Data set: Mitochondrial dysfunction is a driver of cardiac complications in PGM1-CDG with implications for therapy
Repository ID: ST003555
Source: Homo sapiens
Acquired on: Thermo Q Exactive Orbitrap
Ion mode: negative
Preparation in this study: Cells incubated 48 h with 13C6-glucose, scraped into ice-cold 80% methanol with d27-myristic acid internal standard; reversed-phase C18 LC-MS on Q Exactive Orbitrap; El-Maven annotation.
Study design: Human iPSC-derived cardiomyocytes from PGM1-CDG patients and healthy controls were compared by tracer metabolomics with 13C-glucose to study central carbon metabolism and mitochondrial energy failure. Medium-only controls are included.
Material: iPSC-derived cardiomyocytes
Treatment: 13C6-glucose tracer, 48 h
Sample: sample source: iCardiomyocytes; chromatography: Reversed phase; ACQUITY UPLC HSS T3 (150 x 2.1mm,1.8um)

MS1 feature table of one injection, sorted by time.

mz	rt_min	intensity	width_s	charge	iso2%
101.025	11.45	9.9e6	4	-	-
87.045	11.47	1.1e7	2	-	-
100.934	11.49	6.7e6	3	-	-
130.944	11.53	1.4e7	9	-	-
174.114	11.53	1.1e6	272	-	-
116.930	11.54	8.4e5	2	-	-
169.012	11.57	5.4e6	23	-	-
119.035	11.58	5.0e6	13	-	-
101.025	11.59	1.3e7	9	-	-
87.045	11.61	1.5e7	9	-	-
153.020	11.61	7.8e5	35	-	-
87.045	11.63	1.6e7	3	-	-
155.002	11.66	8.6e6	3	-	-
100.934	11.66	7.2e6	6	-	-
101.025	11.69	1.6e7	6	-	-
212.075	11.69	9.3e6	83	-	-
158.119	11.69	5.3e6	97	1	-
116.921	11.69	4.0e6	59	-	-
172.958	11.69	3.3e6	196	-	-
156.067	11.69	2.0e6	48	1	-
117.919	11.69	1.1e6	208	-	-
154.948	11.69	5.3e5	115	-	-
99.926	11.70	2.8e6	270	-	-
131.944	11.70	1.7e6	264	-	-
101.934	11.70	8.8e5	242	-	-
232.979	11.70	6.8e5	194	-	-
186.974	11.70	6.7e5	170	-	-
130.944	11.76	1.6e7	13	-	-
100.934	11.76	7.3e6	3	-	-
192.034	11.76	1.4e6	15	-	-
132.943	11.76	4.9e5	235	-	-
212.075	11.77	9.0e6	7	-	-
130.944	11.82	1.4e7	7	-	-
103.040	11.82	1.3e7	16	-	-
119.035	11.82	5.0e6	3	-	-
155.002	11.86	8.4e6	3	-	-
184.062	11.87	6.1e5	75	-	-
117.056	11.89	4.6e6	59	-	-
155.002	11.91	8.3e6	3	-	-
119.035	11.93	5.7e6	8	-	-
